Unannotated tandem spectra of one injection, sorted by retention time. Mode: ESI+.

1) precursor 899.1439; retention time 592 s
[87.0459, 100],
[99.0810, 22],
[117.0934, 52],
[157.1081, 21],
[157.1280, 23],
[175.1363, 38],
[186.1299, 28],
[200.1269, 25],
[203.1325, 30],
[216.9261, 27],
[226.9559, 62],
[233.1816, 26],
[283.2680, 27],
[309.2858, 55],
[447.2990, 41],
[679.4714, 28],
[737.5207, 22],
[899.1392, 27]

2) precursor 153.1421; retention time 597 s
[96.0824, 10],
[98.0864, 5],
[111.0939, 5],
[125.1092, 13],
[153.1425, 100]

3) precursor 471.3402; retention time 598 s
[200.9542, 5],
[471.3391, 100]

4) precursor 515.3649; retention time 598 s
[80.9461, 5],
[90.9767, 7],
[158.9662, 10],
[226.9561, 12],
[243.9452, 7],
[469.3267, 7],
[513.3557, 5],
[515.3650, 100]

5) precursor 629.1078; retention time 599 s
[117.0939, 5],
[158.9666, 13],
[175.1401, 3],
[186.1300, 3],
[216.9281, 4],
[218.9240, 3],
[226.9581, 9],
[371.2538, 3],
[380.2583, 3],
[389.2627, 3],
[438.8017, 3],
[447.3027, 4],
[505.3455, 4],
[563.3800, 3],
[613.0828, 3],
[621.4332, 3],
[625.9211, 3],
[629.1072, 100]

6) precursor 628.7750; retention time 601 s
[87.0460, 2],
[90.9782, 3],
[117.0929, 3],
[158.9670, 5],
[216.9320, 2],
[218.9265, 2],
[226.9568, 5],
[233.1821, 3],
[313.2064, 3],
[351.2322, 2],
[389.2564, 3],
[409.2776, 3],
[447.3102, 4],
[467.3188, 3],
[505.3480, 3],
[621.4355, 4],
[625.9207, 2],
[628.7729, 100]

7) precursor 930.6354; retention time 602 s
[81.0319, 4],
[87.0462, 14],
[117.0944, 7],
[157.1244, 4],
[158.9667, 3],
[175.1358, 6],
[200.1250, 4],
[203.1336, 10],
[226.9571, 8],
[229.1480, 4],
[233.1802, 3],
[258.1711, 4],
[261.1751, 3],
[309.2860, 17],
[928.1627, 10],
[928.6619, 9],
[928.9896, 10],
[930.6379, 100]

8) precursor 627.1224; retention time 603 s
[87.0465, 17],
[90.9762, 29],
[117.0931, 19],
[158.9684, 36],
[175.1371, 27],
[216.9283, 76],
[226.9579, 100],
[352.9018, 19],
[380.2568, 35],
[389.2605, 42],
[438.2970, 23],
[447.2993, 40],
[467.3194, 26],
[496.8380, 22],
[505.3408, 29],
[506.3455, 17],
[563.3892, 25],
[621.4263, 28]

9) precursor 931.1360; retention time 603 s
[87.0451, 16],
[117.0939, 7],
[175.1375, 3],
[200.1258, 7],
[203.1317, 8],
[216.9341, 4],
[226.9583, 9],
[309.2884, 18],
[310.2893, 6],
[417.2537, 3],
[563.3871, 3],
[737.5248, 4],
[928.1659, 4],
[928.6595, 9],
[928.9828, 18],
[929.1560, 4],
[929.3284, 30],
[931.1424, 100]

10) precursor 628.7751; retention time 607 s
[158.9666, 3],
[216.9250, 2],
[218.9246, 3],
[226.9556, 7],
[313.2056, 3],
[389.2567, 6],
[409.2738, 3],
[438.2991, 4],
[438.8030, 2],
[447.3001, 6],
[467.3137, 3],
[467.8178, 2],
[496.3393, 3],
[505.3435, 4],
[525.3636, 2],
[563.3857, 4],
[621.4342, 5],
[628.7724, 100]

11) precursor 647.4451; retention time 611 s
[90.9793, 7],
[115.0767, 5],
[158.9690, 11],
[186.1309, 4],
[226.9549, 12],
[389.2551, 5],
[447.3038, 6],
[611.3921, 4],
[628.7853, 9],
[629.1321, 4],
[647.4437, 100]

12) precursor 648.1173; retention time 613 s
[87.0459, 7],
[158.9700, 8],
[216.9260, 6],
[226.9564, 15],
[313.2012, 4],
[371.2517, 4],
[409.2726, 5],
[438.2949, 5],
[467.8255, 5],
[503.3249, 4],
[505.3470, 4],
[563.3904, 4],
[621.4360, 5],
[628.7752, 5],
[629.1119, 4],
[632.1074, 5],
[646.4388, 16],
[648.1180, 100]

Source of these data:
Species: Mus musculus
MS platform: maXis
Study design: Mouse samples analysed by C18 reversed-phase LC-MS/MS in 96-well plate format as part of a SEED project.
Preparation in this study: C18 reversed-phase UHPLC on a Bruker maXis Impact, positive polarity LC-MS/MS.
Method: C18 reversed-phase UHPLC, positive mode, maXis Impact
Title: SEED - select analysis files
